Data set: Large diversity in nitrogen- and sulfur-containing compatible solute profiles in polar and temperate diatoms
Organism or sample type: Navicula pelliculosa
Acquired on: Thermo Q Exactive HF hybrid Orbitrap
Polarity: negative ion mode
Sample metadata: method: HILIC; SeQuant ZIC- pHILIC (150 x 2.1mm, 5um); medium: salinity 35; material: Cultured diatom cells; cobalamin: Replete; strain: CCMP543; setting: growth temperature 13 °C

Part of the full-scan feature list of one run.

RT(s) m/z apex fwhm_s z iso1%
823 60.869 7.3e5 5 - -
823 283.265 5.6e5 21 - -
824 96.870 6.6e5 17 - -
824 194.228 3.1e5 6 - -
825 314.877 6.5e5 11 - -
825 135.944 4.9e5 94 - -
825 68.013 4.0e5 14 - -
826 332.838 4.1e5 14 - -
826 390.863 3.3e5 6 - -
826 195.630 3.0e5 10 - -
827 198.927 5.5e5 10 - -
827 198.919 5.2e5 16 - -
827 100.954 4.4e5 12 - -
827 505.857 3.2e5 7 - -
828 60.869 6.3e5 6 - -
828 81.952 5.4e5 20 - -
828 100.959 5.0e5 16 - -
828 95.951 5.5e5 21 - -
829 227.506 6.3e5 22 - -
829 97.029 5.2e5 18 - -
830 232.874 5.8e5 23 - -
830 61.027 3.6e5 35 - -
830 218.905 3.6e5 14 - -
830 178.912 3.4e5 9 - -
830 213.073 3.2e5 24 - -
832 96.935 4.6e5 7 - -
832 128.034 4.4e5 28 - -
832 96.984 4.1e5 7 - -
832 61.004 3.4e5 9 - -
832 96.933 3.1e5 10 - -
833 60.957 4.5e5 45 - -
835 254.894 4.5e5 32 - -
835 97.048 3.3e5 10 - -
836 150.066 4.4e5 10 - -
836 159.067 2.6e5 4 - -
836 121.040 2.5e5 7 - -
836 74.024 2.1e5 8 - -
837 158.008 4.5e5 84 - -
837 157.051 4.2e5 11 - -
837 61.036 3.6e5 8 - -
839 236.884 7.3e5 28 - -
839 152.917 7.2e5 29 - -
840 105.045 6.3e5 10 - -
840 144.056 2.1e5 8 - -
840 84.008 1.6e5 24 - -
842 196.885 4.7e5 22 - -
842 114.935 2.2e5 21 - -
844 332.839 1.5e5 11 - -
845 259.840 3.3e5 9 - -
845 95.975 1.6e5 24 - -
847 259.023 4.0e5 28 - -
847 60.979 2.8e5 22 - -
847 123.901 1.5e5 17 - -
848 90.009 4.6e5 17 - -
848 92.050 2.2e5 31 - -
849 202.073 1.3e5 9 - -
849 434.827 1.2e5 8 - -
850 66.009 7.4e5 10 - -
850 136.051 7.3e5 5 - -
850 130.040 7.3e5 7 - -
850 134.035 6.2e5 13 - -
850 122.035 5.8e5 5 - -
850 108.019 4.0e5 11 - -
850 65.997 3.6e5 14 - -
850 133.051 3.3e5 9 - -
850 135.055 2.7e5 8 - -
850 166.062 2.3e5 7 - -
850 111.019 1.9e5 12 - -
850 150.030 1.9e5 15 - -
850 190.073 1.8e5 9 - -
850 96.056 1.8e5 7 - -
850 152.046 1.7e5 7 - -
851 64.000 1.8e5 8 - -
851 336.859 5.1e5 17 - -
851 61.027 3.1e5 12 - -
851 456.809 2.0e5 14 - -
851 72.008 1.2e5 12 - -
853 61.010 1.5e5 14 - -
853 60.973 1.5e5 8 - -
853 88.003 1.3e5 12 - -
853 264.942 1.1e5 7 - -
854 60.869 5.7e5 15 - -
854 165.040 4.0e5 23 - -
854 209.030 3.6e5 13 - -
854 60.974 2.1e5 8 - -
854 115.075 1.7e5 12 - -
854 249.970 1.5e5 15 - -
854 356.990 1.1e5 12 - -
855 73.028 1.5e5 9 - -
855 101.060 1.2e5 25 - -
855 78.958 1.0e5 10 - -
856 111.008 3.0e5 18 - -
856 61.027 2.9e5 16 - -
856 133.013 2.1e5 24 - -
857 195.992 2.4e5 16 - -
857 87.019 1.1e5 9 - -
858 61.115 6.0e5 4 - -
858 374.806 1.4e5 9 - -
859 192.023 1.9e5 13 - -
860 60.869 6.8e5 5 - -
860 189.040 2.9e5 14 - -
860 133.040 2.4e5 12 - -
861 149.008 6.3e5 20 - -
861 141.001 1.3e5 18 - -
862 238.891 2.5e5 25 - -
862 183.067 1.4e5 19 - -
862 314.858 1.2e5 7 - -
863 60.957 3.4e5 29 - -
863 358.841 1.3e5 17 - -
864 254.857 2.9e5 26 - -
864 114.935 1.8e5 7 - -
865 107.024 7.1e5 7 - -
865 171.067 7.0e5 9 - -
865 123.055 6.9e5 4 - -
865 133.051 6.9e5 7 - -
865 81.045 6.7e5 4 - -
865 175.062 6.6e5 8 - -
865 95.024 6.1e5 4 - -
865 111.055 6.0e5 6 - -
865 159.067 5.8e5 32 - -
865 108.019 5.5e5 6 - -
865 90.009 5.5e5 12 - -
865 65.997 5.3e5 6 - -
865 147.067 5.1e5 24 - -
865 162.067 5.0e5 26 - -
865 82.040 5.0e5 4 - -
865 138.066 4.7e5 8 - -
865 189.078 4.4e5 8 - -
865 121.040 4.1e5 9 - -
865 97.040 3.8e5 6 - -
865 144.056 3.3e5 31 - -
865 116.024 3.1e5 12 - -
865 146.035 3.1e5 12 - -
865 137.035 3.1e5 20 - -
865 149.046 2.8e5 38 - -
865 160.051 2.8e5 11 - -
865 216.089 2.7e5 6 - -
865 187.062 2.7e5 12 - -
865 108.056 2.6e5 4 - -
865 119.024 2.5e5 24 - -
865 96.056 2.2e5 22 - -
865 156.056 2.1e5 9 - -
865 184.062 2.0e5 14 - -
865 174.067 1.9e5 9 - -
865 134.071 1.9e5 17 - -
865 119.060 1.8e5 19 - -
865 123.019 1.8e5 21 - -
865 225.089 1.6e5 9 - -
865 178.062 1.6e5 10 - -
865 71.013 1.6e5 7 - -
865 110.024 1.6e5 8 - -
865 161.083 1.4e5 9 - -
865 193.073 1.3e5 8 - -
866 210.078 1.1e5 9 - -
867 209.009 2.5e5 11 - -
868 260.874 2.1e5 29 - -
870 175.024 5.9e5 11 - -
870 87.019 1.2e5 7 - -
871 61.017 2.6e5 10 - -
871 80.011 1.2e5 9 - -
872 60.869 6.3e5 5 - -
872 294.849 1.1e5 7 - -
872 198.078 2.4e5 29 - -
872 165.077 1.5e5 17 - -
872 206.163 1.3e5 15 - -
872 94.029 1.2e5 7 - -
873 227.507 2.3e5 25 - -
873 73.028 1.4e5 14 - -
873 237.125 1.1e5 20 - -
874 60.869 4.2e5 3 - -
874 310.855 3.6e5 11 - -
874 312.856 3.4e5 12 - -
874 60.979 2.0e5 5 - -
874 318.827 1.3e5 9 - -
874 308.856 1.2e5 12 - -
875 82.029 6.7e5 5 - -
875 134.035 6.6e5 7 - -
875 82.040 5.5e5 5 - -
875 110.035 4.4e5 10 - -
875 124.051 3.9e5 4 - -
875 177.078 2.7e5 6 - -
875 202.073 2.4e5 12 - -
875 152.046 2.4e5 20 - -
875 161.046 2.4e5 11 - -
875 111.019 2.2e5 7 - -
875 69.008 2.1e5 12 - -
875 311.856 1.9e5 12 - -
875 108.056 1.9e5 9 - -
875 166.061 1.8e5 6 - -
875 140.046 1.8e5 6 - -
875 108.039 1.6e5 24 - -
875 113.035 1.5e5 9 - -
876 122.035 6.1e5 5 - -
876 121.040 3.6e5 14 - -
876 309.856 3.1e5 19 - -
876 172.062 2.4e5 27 - -
876 173.083 2.2e5 11 - -
876 139.051 1.9e5 9 - -
876 314.858 1.6e5 11 - -
876 184.062 1.6e5 9 - -
